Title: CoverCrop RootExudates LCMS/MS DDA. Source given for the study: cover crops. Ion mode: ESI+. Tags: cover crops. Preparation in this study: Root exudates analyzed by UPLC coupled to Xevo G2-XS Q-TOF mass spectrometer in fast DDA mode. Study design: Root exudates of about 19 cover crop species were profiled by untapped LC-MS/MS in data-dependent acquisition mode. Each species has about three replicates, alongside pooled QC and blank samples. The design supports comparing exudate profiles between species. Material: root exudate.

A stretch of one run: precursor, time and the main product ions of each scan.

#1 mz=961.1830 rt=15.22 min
- +++ (33-100%): 961.1744
- ++ (8-33%): 341.2173,596.3950,793.1348,880.8450

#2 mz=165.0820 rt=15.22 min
- +++ (33-100%): 124.0877
- ++ (8-33%): 83.0702,123.0889
- + (0-8%): 83.0603,83.0644,123.0805,139.0577,165.0782

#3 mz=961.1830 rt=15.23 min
- +++ (33-100%): 416.1078,653.9407,783.8946,786.9666,867.4100,961.1962
- ++ (8-33%): 637.0698,787.5346,817.6870,819.9456,869.6501,915.6725,919.5504,919.8322,920.9879,921.3550

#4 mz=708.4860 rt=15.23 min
- +++ (33-100%): 551.3369,606.3940,607.3990,662.4360,663.4583,664.4529,669.4149,696.0831,708.4938
- ++ (8-33%): 256.9990,445.0174,452.1215,552.3298,665.4620,666.9593

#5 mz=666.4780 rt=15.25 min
- +++ (33-100%): 263.9939,291.1267,345.9100,537.4183,629.5424

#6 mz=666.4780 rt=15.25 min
- +++ (33-100%): 335.0030,365.1888,384.3505,451.0788,493.1764,513.2456,554.3754,564.9364,566.9622,610.2271,636.4237

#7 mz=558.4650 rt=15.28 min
- +++ (33-100%): 199.1263,199.1516,262.1555,262.1892,281.1337,295.1875,302.7809,390.0985,408.9271,476.4188

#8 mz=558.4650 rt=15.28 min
- +++ (33-100%): 89.0599,123.1172,243.7526,468.1858,547.7442

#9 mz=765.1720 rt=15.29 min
- +++ (33-100%): 765.1776
- ++ (8-33%): 370.1666
- + (0-8%): 606.6400,649.4320,680.3148,695.2502,724.7505,736.1375,742.0311,754.4694

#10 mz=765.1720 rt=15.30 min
- +++ (33-100%): 765.1763
- ++ (8-33%): 383.1688
- + (0-8%): 277.9256,281.2453,393.2184,419.0383,429.0795,435.7998,499.3873,538.3439,595.8703,645.6185,730.5756,761.3158

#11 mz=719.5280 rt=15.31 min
- +++ (33-100%): 257.2240,269.0612,380.0668,382.1183,461.2657
- ++ (8-33%): 297.0527,301.0832,309.1931,427.2722,440.3178,463.3102,482.9459,590.6899,635.9604,679.3712,696.0396,709.7416

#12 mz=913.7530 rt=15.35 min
- +++ (33-100%): 633.2827,913.7428
- ++ (8-33%): 259.9263,747.8663,765.5939,842.5361,867.4915,875.5699,883.7178,896.7983

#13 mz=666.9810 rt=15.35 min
- +++ (33-100%): 666.9844
- ++ (8-33%): 153.0956,243.1484,250.2132,266.1513,301.7036,335.9707,351.2561,520.9351,638.4182
- + (0-8%): 581.4501

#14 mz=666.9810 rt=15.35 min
- +++ (33-100%): 95.0945,175.1359,289.2492,339.0763,345.2403,381.9920,431.9751,514.2338,561.4786,629.5194
- ++ (8-33%): 492.8102

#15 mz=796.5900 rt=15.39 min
- +++ (33-100%): 796.6017
- ++ (8-33%): 302.0278,722.0037
- + (0-8%): 157.1001,568.1017,621.4253,627.2438,679.4688,688.3973,691.4982,741.2980,756.8903

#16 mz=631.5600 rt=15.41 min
- +++ (33-100%): 144.1009,194.0813,238.9493,288.1610,319.1849,422.3110,550.9475,588.0913,593.1750,603.3400,603.3813

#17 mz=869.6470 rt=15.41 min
- +++ (33-100%): 869.6489
- + (0-8%): 242.9302,341.3479,381.0107,412.1522,440.9649,485.9920,787.1298,828.6259,829.8787,834.0541,847.5797,852.9837

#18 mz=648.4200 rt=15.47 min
- +++ (33-100%): 117.9638,341.0221,495.2463,589.5033,611.4417,621.4135,636.6021

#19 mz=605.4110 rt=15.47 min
- +++ (33-100%): 605.4189
- ++ (8-33%): 476.1534
- + (0-8%): 210.9870,273.1349,283.2595,318.9039,350.9497,350.9820,356.9008,370.3253,421.2292,462.6609,522.9730,551.3112,589.3257

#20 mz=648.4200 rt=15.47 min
- +++ (33-100%): 96.9279,353.1185,495.2552,519.3160,551.3406,567.7963,582.6789,603.4320,607.3933

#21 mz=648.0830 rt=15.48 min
- +++ (33-100%): 253.0795,330.1128,463.3404,547.3398,551.3324,552.3331,566.9907,584.8828,604.5540
- ++ (8-33%): 607.4786,636.1074

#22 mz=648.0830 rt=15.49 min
- +++ (33-100%): 490.3690,613.5535
- ++ (8-33%): 133.9300,237.1432,405.0362,440.1196,581.2750,635.4670

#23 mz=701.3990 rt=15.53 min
- +++ (33-100%): 701.3978
- ++ (8-33%): 259.0925,390.2695,397.2885,431.2059,447.1380,661.2559
- + (0-8%): 133.0788,391.2328,445.1272,571.2061,660.9730

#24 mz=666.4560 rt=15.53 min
- +++ (33-100%): 228.8219,314.2093,445.8658,452.2270,609.3993,610.4083,612.3884
- ++ (8-33%): 173.1546,525.8356,553.3489,554.3317,554.3481,567.2683,581.0516,584.9584,666.4473

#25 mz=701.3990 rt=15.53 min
- +++ (33-100%): 701.4064
- ++ (8-33%): 133.0875
- + (0-8%): 71.0832,177.1162,251.8828,281.1389,341.3362,453.2011,503.3241,571.4554,639.0607

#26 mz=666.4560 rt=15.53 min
- +++ (33-100%): 186.1223,302.9999,347.1671,412.2770,448.2958,452.2086,497.2548,548.3611,553.3495,554.3552,609.3910,610.3789,610.4136,610.4329,611.4063,626.4284

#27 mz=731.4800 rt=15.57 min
- +++ (33-100%): 69.0431,177.1150,249.2619,309.2808,409.9560,615.1452,663.4443,664.4537,689.4542,690.4391,691.5083,731.4857
- ++ (8-33%): 69.0463

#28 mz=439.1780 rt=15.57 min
- +++ (33-100%): 327.0771,327.0884,383.1492
- ++ (8-33%): 328.0874,383.1322
- + (0-8%): 133.0871,308.9401,331.0613,336.2422,358.1477,371.1666,383.1101,393.2696

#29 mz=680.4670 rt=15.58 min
- +++ (33-100%): 607.4013,608.3953,663.4560
- ++ (8-33%): 551.3367,551.3542,552.3552,664.4410,678.2047,680.4620
- + (0-8%): 259.1168,317.1949,367.2033,414.9655,495.2712,598.9794,607.6004,640.9459,652.8624

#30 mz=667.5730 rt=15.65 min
- +++ (33-100%): 241.8573,283.2676,311.3026,514.0188,667.5741
- ++ (8-33%): 555.4390,586.9692
